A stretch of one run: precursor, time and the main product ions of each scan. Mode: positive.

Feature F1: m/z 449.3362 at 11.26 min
mz,intensity
59.063,100
175.133,2
233.176,2
251.184,1
301.142,2
357.147,2
425.311,22
442.216,1
442.336,26
449.339,75

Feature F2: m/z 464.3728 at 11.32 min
mz,intensity
74.098,29
88.113,2
149.093,2
163.112,4
165.091,16
177.092,2
179.106,1
187.111,2
191.107,3
205.121,3
219.143,3
301.143,27
303.234,2
361.030,2
371.168,7
371.210,6
371.253,3
371.295,2
371.324,2
383.335,2
401.338,2
405.083,1
411.364,2
429.117,2
429.238,43
429.309,7
429.375,100
464.374,21

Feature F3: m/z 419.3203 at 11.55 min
mz,intensity
57.072,4
59.064,4
71.087,7
85.102,4
88.113,1
121.030,1
127.146,2
140.107,4
141.106,4
149.023,100
167.033,6
186.998,2
226.996,2
250.997,2
275.165,14
293.176,14
301.141,12
315.194,2
329.196,1
332.974,4
336.160,2
336.182,3
358.952,9
359.148,4
376.960,5
384.308,3
387.199,2
396.152,3

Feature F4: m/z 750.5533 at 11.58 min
mz,intensity
88.114,4
300.192,1
301.142,100
579.294,17
579.537,13
750.553,63

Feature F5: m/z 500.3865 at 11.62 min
mz,intensity
59.052,11
86.075,2
88.116,2
117.092,6
140.103,2
175.133,26
221.124,2
233.174,17
235.193,2
247.016,2
248.996,1
251.188,4
291.217,5
301.147,2
309.224,5
331.973,1
349.261,3
357.145,3
398.947,2
413.338,1
415.109,1
415.275,2
425.307,4
439.217,2
465.283,6
465.346,2
483.295,4
483.354,100

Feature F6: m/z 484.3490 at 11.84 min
mz,intensity
59.053,1
87.045,1
88.114,1
101.061,3
131.071,1
159.064,1
159.103,1
175.133,1
177.113,1
189.111,1
203.130,1
217.145,3
228.230,1
233.177,1
251.182,1
275.180,2
291.222,1
301.142,3
302.142,1
341.235,1
383.146,1
383.329,3
449.271,1
467.321,33
484.345,100

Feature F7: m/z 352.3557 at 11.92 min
mz,intensity
59.051,1
59.062,2
74.098,91
87.046,1
88.113,1
115.076,2
149.024,1
175.132,1
279.093,1
335.208,3
352.358,100

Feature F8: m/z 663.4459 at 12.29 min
mz,intensity
273.132,1
301.140,1
302.146,1
327.082,1
383.140,2
385.181,1
439.204,7
495.264,27
551.328,25
607.390,29
663.453,100

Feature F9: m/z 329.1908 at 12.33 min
mz,intensity
59.062,2
88.113,2
98.984,4
102.132,1
128.953,1
147.000,1
157.017,1
174.993,9
176.989,3
183.050,1
183.074,2
201.999,1
229.104,2
243.012,2
246.955,2
250.998,3
253.000,6
262.980,2
269.195,1
270.143,2
282.957,1
294.148,1
294.205,1
312.245,1
312.268,1
312.290,1
312.328,2
329.195,100

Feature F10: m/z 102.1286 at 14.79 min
mz,intensity
58.068,5
58.073,1
60.048,100
60.084,25
74.095,2
102.129,52

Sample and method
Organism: Mus musculus
Method: QTOF positive mode
Time: 1 year old
Material: retinal tissue
Sex: male
Title: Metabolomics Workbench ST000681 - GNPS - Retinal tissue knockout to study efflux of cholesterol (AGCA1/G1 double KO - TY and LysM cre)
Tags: Metabolomics Workbench, ST000681, MS analysis
Accession: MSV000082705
